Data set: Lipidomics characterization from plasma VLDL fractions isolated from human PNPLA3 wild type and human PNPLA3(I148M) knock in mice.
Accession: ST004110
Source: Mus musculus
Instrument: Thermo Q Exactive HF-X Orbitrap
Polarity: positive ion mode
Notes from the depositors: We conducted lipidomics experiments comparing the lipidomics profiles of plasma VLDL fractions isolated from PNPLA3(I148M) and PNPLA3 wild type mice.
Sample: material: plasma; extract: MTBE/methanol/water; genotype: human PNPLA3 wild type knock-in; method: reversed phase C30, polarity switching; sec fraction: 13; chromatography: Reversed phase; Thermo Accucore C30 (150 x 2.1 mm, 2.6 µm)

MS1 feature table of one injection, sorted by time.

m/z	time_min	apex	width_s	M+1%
341.230	14.42	1.0e5	12	-
224.937	14.45	1.7e5	10	-
747.524	14.45	1.7e5	13	-
251.459	14.45	1.3e5	6	-
277.202	14.45	1.3e5	13	-
256.191	14.45	1.3e5	89	-
560.522	14.45	1.2e5	10	-
246.222	14.45	1.2e5	6	-
1041.929	14.47	3.6e5	8	-
1158.013	14.47	2.2e5	8	96
1096.971	14.47	1.8e5	7	70
665.600	14.47	1.5e5	5	-
1053.928	14.47	1.4e5	5	-
238.166	14.47	1.1e5	8	-
1068.943	14.48	4.4e5	8	65
245.963	14.48	2.6e5	9	-
1067.945	14.48	2.2e5	10	-
246.214	14.48	1.9e5	8	-
245.971	14.48	1.7e5	8	-
1112.967	14.48	1.7e5	4	-
392.288	14.48	1.5e5	70	-
218.108	14.48	1.4e5	107	-
538.539	14.48	1.4e5	13	-
645.499	14.48	1.2e5	14	-
998.887	14.50	2.9e5	9	63
265.003	14.50	1.7e5	310	-
429.319	14.50	1.2e5	45	-
747.565	14.50	1.0e5	10	-
981.861	14.51	4.5e5	10	71
1051.971	14.51	2.4e5	6	75
1007.943	14.51	1.9e5	8	74
961.892	14.51	1.7e5	7	74
1022.961	14.51	1.5e5	6	-
1048.974	14.53	1.6e5	7	-
228.117	14.53	1.3e5	28	-
243.019	14.53	1.3e5	20	-
295.249	14.53	1.1e5	34	-
487.361	14.53	1.1e5	12	-
256.087	14.54	1.7e5	165	-
275.117	14.54	1.5e5	23	-
364.306	14.54	1.3e5	11	-
294.939	14.54	1.2e5	19	-
546.286	14.54	1.2e5	46	-
248.045	14.54	1.1e5	29	-
240.171	14.56	1.4e5	12	-
339.051	14.56	1.1e5	10	-
302.234	14.56	1.1e5	57	-
278.160	14.56	1.0e5	7	-
228.146	14.57	1.1e5	22	-
227.212	14.57	1.1e5	27	-
748.522	14.57	1.0e5	17	-
808.583	14.58	1.7e5	8	-
309.167	14.58	1.5e5	10	-
605.599	14.58	1.2e5	21	-
341.230	14.58	1.1e5	6	-
229.105	14.60	1.1e5	19	-
353.230	14.60	1.0e5	7	-
476.307	14.62	1.3e5	6	-
245.136	14.62	1.0e5	6	-
286.238	14.62	1.0e5	5	-
768.555	14.65	3.2e5	8	52
295.213	14.65	1.4e5	59	-
565.480	14.65	1.3e5	12	-
629.503	14.65	1.1e5	14	-
266.148	14.66	1.2e5	23	-
560.525	14.69	2.4e5	15	-
228.117	14.70	1.2e5	4	-
577.513	14.70	1.0e5	13	-
251.223	14.72	1.4e5	114	-
230.175	14.72	1.0e5	20	-
647.559	14.75	2.8e5	11	42
684.557	14.75	2.2e5	7	39
262.113	14.75	1.9e5	366	-
330.031	14.75	1.1e5	8	-
452.358	14.76	1.5e5	50	-
241.070	14.76	1.3e5	23	-
561.572	14.76	1.2e5	12	-
302.305	14.76	1.1e5	12	-
364.306	14.76	1.0e5	8	-
679.635	14.78	1.5e5	107	-
240.190	14.78	1.2e5	69	-
226.099	14.78	1.2e5	15	-
372.280	14.78	1.1e5	22	-
475.463	14.78	1.0e5	19	-
668.618	14.80	1.1e5	8	-
210.170	14.81	1.0e5	12	-
645.498	14.82	1.2e5	22	-
476.307	14.85	1.3e5	50	-
266.223	14.88	1.0e5	5	-
744.555	14.90	2.5e5	9	-
245.136	14.90	1.2e5	13	-
1003.843	14.90	1.0e5	11	-
532.530	14.93	1.6e5	28	-
302.234	14.94	1.1e5	37	-
228.117	14.96	1.1e5	12	-
305.029	14.97	1.0e5	12	-
251.125	14.99	1.4e5	72	-
339.051	14.99	1.1e5	18	-
785.234	15.00	2.5e5	6	71
243.019	15.00	1.2e5	7	-
